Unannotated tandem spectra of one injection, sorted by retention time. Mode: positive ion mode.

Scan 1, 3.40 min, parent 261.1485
98.977 999
99.979 446
140.002 723
141.001 539
159.034 176
160.036 331
178.059 279
201.068 421
219.061 155
244.136 164

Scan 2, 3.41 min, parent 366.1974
88.114 363
201.043 107
223.102 29
279.091 999
324.202 62
349.286 20
349.301 69
366.196 362

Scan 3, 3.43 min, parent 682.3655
59.062 30
119.089 31
411.174 41
531.269 61
545.250 25
581.284 47
608.259 35
637.337 194
665.347 65
682.366 999

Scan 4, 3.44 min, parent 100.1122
53.043 58
55.057 999
83.087 647
100.114 833

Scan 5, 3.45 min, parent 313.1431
91.055 694
102.129 31
121.035 28
149.024 999
192.946 42
205.087 341
211.028 30
239.069 47
296.220 61
313.144 513

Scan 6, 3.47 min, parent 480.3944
88.113 617
89.116 222
90.118 24
372.975 20
393.216 13
420.196 14
445.370 16
463.378 31
463.395 45
480.396 999

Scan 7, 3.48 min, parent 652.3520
88.114 190
261.114 15
367.270 11
413.258 6
414.267 18
650.293 8
652.348 999

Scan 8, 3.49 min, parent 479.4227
88.113 999
89.116 224

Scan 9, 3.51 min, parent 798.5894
113.131 23
149.023 196
167.035 57
261.147 34
279.159 91
391.283 999
408.310 40
798.584 167

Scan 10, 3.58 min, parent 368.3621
59.062 999
88.114 175
183.101 75
281.101 78
281.159 160
309.215 39
333.271 51
351.227 42
351.247 94
351.317 107

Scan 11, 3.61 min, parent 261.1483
98.976 999
99.013 159
99.981 254
140.001 224
140.999 171
141.008 327
141.037 213
159.033 529
160.034 230
201.057 265

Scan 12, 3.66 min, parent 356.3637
59.063 999
88.112 157
161.096 109
239.149 100
249.184 323
296.183 74
298.308 293
298.318 112
339.325 129
356.361 506

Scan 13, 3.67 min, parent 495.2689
102.127 39
301.138 36
323.353 30
413.264 999
435.237 107
477.428 30

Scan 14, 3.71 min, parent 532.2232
119.086 38
147.023 51
147.117 32
210.989 29
228.994 23
279.121 26
361.100 59
417.157 710
515.355 66
532.222 999

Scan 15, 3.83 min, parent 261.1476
98.975 999
99.980 509
140.003 347
141.007 406
158.996 287
159.037 287
201.061 607
201.083 208
219.056 193
244.123 254

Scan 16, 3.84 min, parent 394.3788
59.063 999
149.022 420
150.027 457
151.027 396
152.031 217
195.124 187
280.162 61
282.170 115
377.332 111
394.378 896

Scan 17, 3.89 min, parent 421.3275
154.933 36
240.981 30
257.000 154
300.982 42
313.020 24
314.003 28
326.037 35
344.050 34
379.119 32
421.330 999

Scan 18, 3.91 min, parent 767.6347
117.091 39
175.132 69
233.174 56
291.217 38
483.352 999
750.608 313
767.634 723

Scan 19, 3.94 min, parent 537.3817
88.113 403
129.054 168
147.062 253
239.234 135
281.047 114
282.047 118
372.932 103
385.293 999
403.308 482
504.094 103

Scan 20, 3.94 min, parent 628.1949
223.063 217
266.997 153
281.050 192
341.017 177
355.069 936
371.100 999
429.084 171
445.119 330
593.155 93
628.191 812

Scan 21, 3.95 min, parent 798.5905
113.133 23
149.023 212
167.033 72
261.148 33
279.158 89
391.283 999
408.309 29
780.548 23
798.579 153

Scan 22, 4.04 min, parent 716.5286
133.063 16
149.024 26
167.034 16
177.091 172
326.345 40
391.286 61
503.281 24
565.306 19
699.368 16
716.531 999

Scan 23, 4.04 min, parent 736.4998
59.063 31
100.115 13
184.072 25
329.002 22
391.286 32
413.267 226
568.889 12
676.369 23
719.499 10
736.501 999

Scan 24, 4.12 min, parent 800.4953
149.023 138
150.027 51
167.034 46
279.162 49
280.165 37
391.284 300
392.288 492
393.291 250
414.270 36
800.496 999

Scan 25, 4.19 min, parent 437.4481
88.113 188
149.022 676
150.026 286
167.033 131
168.036 59
279.158 63
280.160 98
391.282 101
392.287 999
437.444 143

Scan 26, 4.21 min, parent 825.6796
117.090 37
175.132 77
233.174 62
291.216 46
349.258 25
541.393 999
808.646 391
825.673 799

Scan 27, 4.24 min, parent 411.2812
88.113 473
149.027 76
150.028 98
151.028 113
169.039 122
324.184 45
350.972 66
351.134 38
351.257 999
394.288 251

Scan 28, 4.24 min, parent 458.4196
88.113 746
285.177 119
286.174 90
398.291 970
423.356 213
423.374 132
441.309 90
441.342 94
441.383 63
458.419 999

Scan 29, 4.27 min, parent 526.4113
133.065 88
133.090 20
177.090 787
184.074 18
327.182 219
327.199 52
341.177 18
413.275 31
491.445 24
526.407 999

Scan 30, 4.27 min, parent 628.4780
104.107 43
133.064 52
177.090 999
238.155 24
414.267 23
415.231 195
569.356 630
611.434 130
611.463 34

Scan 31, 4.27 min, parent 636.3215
563.230 30
589.284 127
619.293 999
636.321 147

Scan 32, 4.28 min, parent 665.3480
119.084 115
133.065 103
237.161 125
279.120 84
411.176 80
429.200 58
441.183 54
531.283 95
545.247 61
665.347 999

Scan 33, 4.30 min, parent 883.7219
117.092 31
175.132 59
233.173 53
291.214 41
349.259 39
407.301 24
599.434 999
866.690 298
883.713 881

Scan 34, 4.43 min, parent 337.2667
88.112 543
152.107 476
182.128 521
194.091 672
216.952 994
254.114 922
254.144 999
279.101 483
320.297 518
321.317 518

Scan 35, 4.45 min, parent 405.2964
71.087 61
149.024 912
241.024 106
275.156 97
279.163 49
293.169 212
322.223 42
344.352 148
345.353 788
405.298 999

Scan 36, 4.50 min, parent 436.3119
113.133 13
149.023 250
167.034 43
261.147 17
279.158 42
374.272 42
376.289 430
391.283 302
419.165 11
436.317 999

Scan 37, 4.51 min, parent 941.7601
117.091 26
175.131 59
233.174 44
291.214 39
349.258 31
407.300 22
657.476 911
924.730 287
941.755 999

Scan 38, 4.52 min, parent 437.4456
83.087 87
88.114 75
100.113 999
149.023 148
150.027 64
375.274 22
376.288 23
377.292 224
392.287 169
437.448 570

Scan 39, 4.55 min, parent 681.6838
344.350 999
509.184 50
565.243 40
621.309 257
681.685 335

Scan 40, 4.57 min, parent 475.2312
147.022 64
147.116 32
148.024 29
165.030 29
362.099 35
363.104 68
417.160 69
418.162 298
419.165 999
475.227 739

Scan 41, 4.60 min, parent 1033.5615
413.266 430
643.292 779
1033.569 999

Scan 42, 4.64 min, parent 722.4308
60.083 11
100.113 9
101.112 8
102.129 400
509.184 19
565.245 15
621.308 280
623.316 9
720.117 15
722.425 999

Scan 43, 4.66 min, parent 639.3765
279.115 59
335.178 69
336.181 87
453.123 69
454.127 102
509.185 166
510.188 281
565.248 84
566.250 352
622.311 999

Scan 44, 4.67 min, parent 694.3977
74.099 105
453.124 5
509.183 12
565.240 11
579.532 51
621.311 100
692.199 11
694.398 999

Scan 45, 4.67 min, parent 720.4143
83.087 8
100.113 116
509.180 7
621.308 105
718.111 6
720.413 999

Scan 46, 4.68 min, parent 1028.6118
391.281 23
509.184 53
565.245 84
621.309 999
638.336 415
1028.609 195

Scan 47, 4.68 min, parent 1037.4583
223.054 28
335.180 34
400.242 30
417.163 288
509.161 43
509.188 97
565.252 184
621.312 999
645.308 32
1037.462 814

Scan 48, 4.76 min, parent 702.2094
281.050 129
341.016 188
355.071 398
371.102 389
429.087 295
445.121 267
643.292 256
644.296 913
667.174 94
702.216 999

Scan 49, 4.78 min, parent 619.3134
265.095 349
281.088 144
321.160 308
323.168 309
337.151 999
431.135 327
507.180 97
533.221 298
563.253 204

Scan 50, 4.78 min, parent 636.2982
265.098 45
281.093 24
337.156 158
507.173 26
563.233 29
589.283 38
619.293 999

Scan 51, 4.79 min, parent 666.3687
335.176 24
433.155 23
453.121 26
509.184 122
565.247 86
621.309 999
666.366 938

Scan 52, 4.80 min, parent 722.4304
60.083 7
100.112 10
101.110 9
102.128 340
509.183 9
621.308 114
623.311 7
720.128 8
722.426 999

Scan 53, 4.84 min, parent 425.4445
88.113 999
102.130 33
133.086 22
239.149 89
240.152 91
338.343 249
408.342 60
425.446 694

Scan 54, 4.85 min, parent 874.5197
597.488 24
801.428 182
857.489 999

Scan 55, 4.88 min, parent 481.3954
88.114 205
89.115 114
257.009 68
282.053 71
400.346 56
404.359 71
446.368 372
464.360 61
464.392 449
481.399 999

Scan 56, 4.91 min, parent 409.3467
71.088 69
149.023 999
150.027 499
151.075 89
165.091 81
167.033 140
168.036 75
177.090 68
280.163 118
392.288 953

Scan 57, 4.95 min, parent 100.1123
53.043 67
55.057 999
58.067 24
83.087 702
100.114 810

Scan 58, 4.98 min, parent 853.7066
117.091 36
175.132 83
233.175 65
291.217 48
349.258 22
541.394 999
836.680 366
853.706 934

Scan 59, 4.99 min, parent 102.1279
57.074 10
58.069 21
60.048 436
60.084 343
74.100 14
102.130 999

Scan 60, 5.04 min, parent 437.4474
88.113 506
113.134 108
149.023 707
150.025 340
167.031 221
279.154 125
350.196 146
350.343 134
377.302 140
392.287 999

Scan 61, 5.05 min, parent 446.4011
137.093 95
140.078 77
164.152 40
165.090 999
189.097 50
279.268 38
307.298 55
308.302 150
428.386 631
429.372 610

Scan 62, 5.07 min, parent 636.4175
225.025 22
257.191 90
281.095 48
281.129 26
507.172 50
563.231 215
619.293 999
619.367 35

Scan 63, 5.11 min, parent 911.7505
117.091 29
175.132 65
233.174 56
291.215 42
349.259 33
407.299 21
599.435 999
894.721 357
911.749 943

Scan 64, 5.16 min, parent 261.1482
98.974 784
99.978 572
140.007 580
140.960 600
141.002 617
141.044 999
159.009 594
159.031 509
178.063 539
201.058 907

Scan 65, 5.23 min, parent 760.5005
59.063 42
184.072 865
185.075 85
391.287 37
577.507 35
701.492 62
701.550 190
702.559 999
723.546 53
760.499 692

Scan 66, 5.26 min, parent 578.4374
59.064 93
132.136 20
150.112 138
507.466 31
525.461 97
525.487 25
543.473 142
560.509 49
561.484 34
578.432 999

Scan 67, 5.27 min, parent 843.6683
184.072 355
444.217 148
503.293 416
559.381 912
723.543 236
739.505 865
783.549 266
826.628 367
826.656 272
843.668 999

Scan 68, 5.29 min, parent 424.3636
59.063 96
88.112 54
89.059 94
133.089 105
149.022 37
239.148 818
295.117 26
337.226 28
407.333 462
424.365 999

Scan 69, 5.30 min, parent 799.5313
149.024 51
217.158 30
219.176 37
391.286 154
392.287 106
403.233 30
515.358 217
680.436 44
782.612 150
799.528 999

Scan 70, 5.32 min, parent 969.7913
117.091 17
175.132 43
233.173 50
291.216 34
349.260 28
407.305 27
465.337 20
657.476 718
952.758 227
969.786 999

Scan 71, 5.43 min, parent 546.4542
55.059 26
83.087 53
100.112 999
323.203 61
466.434 30
487.273 25
528.326 32
529.372 63

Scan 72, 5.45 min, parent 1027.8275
117.091 19
175.132 40
233.177 52
291.211 25
349.260 36
715.517 860
1010.810 294
1027.828 999

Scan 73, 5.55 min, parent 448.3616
57.073 245
71.089 272
85.102 279
141.164 299
149.022 999
150.025 456
289.180 334
290.184 277
308.191 285
413.307 155

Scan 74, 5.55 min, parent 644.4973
89.061 11
133.084 31
177.111 17
309.193 17
371.229 8
415.257 16
459.279 163
585.379 25
627.464 60
644.489 999

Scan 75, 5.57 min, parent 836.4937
165.090 157
184.073 61
429.370 245
431.214 45
446.391 40
776.513 101
778.530 203
792.495 69
792.530 54
836.483 999

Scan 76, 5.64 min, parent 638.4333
88.113 253
223.050 8
271.206 6
279.115 11
335.175 13
453.120 18
509.184 60
565.247 44
621.308 295
638.432 999

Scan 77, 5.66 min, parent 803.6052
203.143 38
204.146 26
219.174 999
220.177 893
221.180 360
413.266 67
730.468 84
786.530 475
800.993 22

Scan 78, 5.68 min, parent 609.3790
59.064 110
89.058 10
183.105 14
184.070 19
489.250 31
489.283 8
522.371 8
560.451 38
591.485 35
609.380 999

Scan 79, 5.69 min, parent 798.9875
149.022 291
149.030 40
167.034 29
219.183 33
279.157 259
391.273 262
391.287 999

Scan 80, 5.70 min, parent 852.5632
69.047 38
146.981 39
184.073 45
669.483 904
792.538 51
793.473 999
794.562 94

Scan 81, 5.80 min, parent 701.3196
125.002 40
184.073 999
550.399 42
684.489 322

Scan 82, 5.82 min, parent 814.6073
184.073 130
631.468 41
755.459 51
756.551 999

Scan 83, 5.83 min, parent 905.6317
341.306 35
342.309 28
627.532 189
628.537 999
888.566 203

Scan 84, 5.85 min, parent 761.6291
184.073 236
703.572 999

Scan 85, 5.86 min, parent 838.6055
184.072 123
780.551 999
838.603 292

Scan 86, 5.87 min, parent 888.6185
184.073 92
628.538 110
828.551 27
830.568 999

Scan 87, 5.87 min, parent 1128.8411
542.484 18
666.485 76
667.483 31
725.557 429
726.557 209
769.470 12
828.551 109
829.544 35
1125.245 10
1128.836 999

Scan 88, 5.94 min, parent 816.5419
184.073 48
627.538 33
633.484 68
645.483 26
745.476 34
757.480 77
758.558 172
769.480 35
804.548 222
816.550 999

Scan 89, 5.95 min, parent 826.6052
184.073 181
768.552 999
808.587 33
826.594 959

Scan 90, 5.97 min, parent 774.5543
184.072 44
502.325 26
583.468 18
591.484 56
707.459 17
715.473 74
744.551 153
745.471 19
766.528 149
774.549 999

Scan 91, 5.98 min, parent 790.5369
184.073 35
369.351 55
404.387 20
585.487 13
607.469 119
649.536 7
731.462 127
732.553 8
751.575 7
790.539 999

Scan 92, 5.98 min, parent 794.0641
184.072 999
502.327 176
604.535 229
706.536 218
725.564 189
766.531 213
782.502 196
782.571 267
783.569 555
794.066 286

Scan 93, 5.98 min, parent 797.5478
184.074 365
185.076 102
186.078 78
583.459 88
645.490 146
707.465 125
766.531 999
769.480 185
789.583 74
790.541 375

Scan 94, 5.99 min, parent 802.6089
146.982 24
184.074 160
219.174 200
220.177 86
502.330 24
597.482 42
619.468 531
743.460 514
744.552 999
785.528 46

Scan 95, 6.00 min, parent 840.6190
184.073 268
657.488 35
781.474 28
782.568 999

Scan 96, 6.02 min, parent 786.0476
184.074 661
185.076 269
186.077 150
583.468 214
621.476 165
622.490 124
707.456 126
766.537 735
767.540 675
786.037 999

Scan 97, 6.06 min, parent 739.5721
59.063 11
556.506 126
680.498 226
739.565 999

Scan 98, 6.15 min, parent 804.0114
124.999 28
184.073 502
185.076 58
621.484 211
717.596 28
745.480 157
758.573 41
782.566 708
783.573 999
784.576 620

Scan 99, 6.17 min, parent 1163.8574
717.586 392
739.569 585
740.571 185
782.569 165
784.574 75
804.554 268
805.553 123
806.564 150
828.551 199
1163.844 999

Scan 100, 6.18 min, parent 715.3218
184.077 999
574.483 968
574.502 904

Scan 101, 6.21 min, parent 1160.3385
184.072 63
721.466 38
745.472 40
758.562 488
780.547 722
781.550 31
782.562 300
804.545 422
805.546 38
1160.328 999

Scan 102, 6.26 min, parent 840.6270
184.073 114
782.568 999

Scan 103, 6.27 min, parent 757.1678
184.073 999
185.071 109
534.508 93
575.512 24
579.535 169
732.557 54
755.517 55

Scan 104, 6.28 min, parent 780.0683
146.980 20
184.073 473
185.078 52
575.505 33
597.482 205
721.473 242
758.568 847
759.571 999
760.573 453

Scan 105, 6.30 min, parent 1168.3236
184.071 23
758.567 177
759.569 198
760.575 102
782.562 34
783.561 44
783.591 22
784.579 81
785.586 55
1168.319 999

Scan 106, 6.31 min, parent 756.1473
184.073 999
185.077 163

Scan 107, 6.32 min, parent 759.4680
86.098 38
125.000 87
184.073 999
185.075 417
496.340 29
497.341 42
576.506 22
757.148 143

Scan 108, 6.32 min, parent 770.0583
184.073 270
502.324 37
580.535 243
597.482 122
598.486 73
721.477 157
722.474 105
758.565 999
759.569 963
770.057 317

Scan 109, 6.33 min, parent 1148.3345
184.073 60
597.475 32
721.473 70
758.567 840
759.572 33
780.549 999
781.583 24
808.578 31
1020.214 34
1148.334 638

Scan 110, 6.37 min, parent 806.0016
184.073 824
622.488 196
623.495 98
746.474 140
747.488 177
780.548 312
781.554 206
784.583 667
785.584 999
786.592 446

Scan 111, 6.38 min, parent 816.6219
184.073 131
758.568 999
816.616 267

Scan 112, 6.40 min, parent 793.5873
184.073 218
185.076 25
759.568 22
760.580 20
780.552 136
781.561 21
784.585 477
785.587 417
786.590 18
793.591 999

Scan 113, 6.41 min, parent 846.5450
184.073 77
758.570 80
759.572 559
787.466 126
788.585 15
788.616 18
846.541 999

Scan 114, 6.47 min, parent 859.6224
184.072 706
185.077 64
676.529 56
758.567 999
759.571 49
772.581 320
800.477 102
842.493 234

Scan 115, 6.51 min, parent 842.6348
184.073 110
659.500 21
783.491 25
784.583 999
842.632 339

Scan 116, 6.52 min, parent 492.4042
100.112 48
101.117 27
102.128 999
149.022 40
251.044 110
307.110 98
363.179 251
419.236 173
475.295 316
492.400 573

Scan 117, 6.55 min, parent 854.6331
184.073 108
767.576 33
796.583 999
854.635 246

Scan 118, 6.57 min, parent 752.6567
133.086 33
184.074 121
185.077 35
221.135 20
371.226 81
580.536 31
583.513 29
610.525 25
611.534 210
752.654 999

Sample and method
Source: Rattus norvegicus
Study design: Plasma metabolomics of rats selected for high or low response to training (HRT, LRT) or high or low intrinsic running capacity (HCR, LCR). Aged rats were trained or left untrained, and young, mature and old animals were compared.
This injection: material: plasma; method: RP LC-QTOF; strain: high capacity runner (HCR); time: 14 week of age; treatment: untrained control; sex: Male
Project: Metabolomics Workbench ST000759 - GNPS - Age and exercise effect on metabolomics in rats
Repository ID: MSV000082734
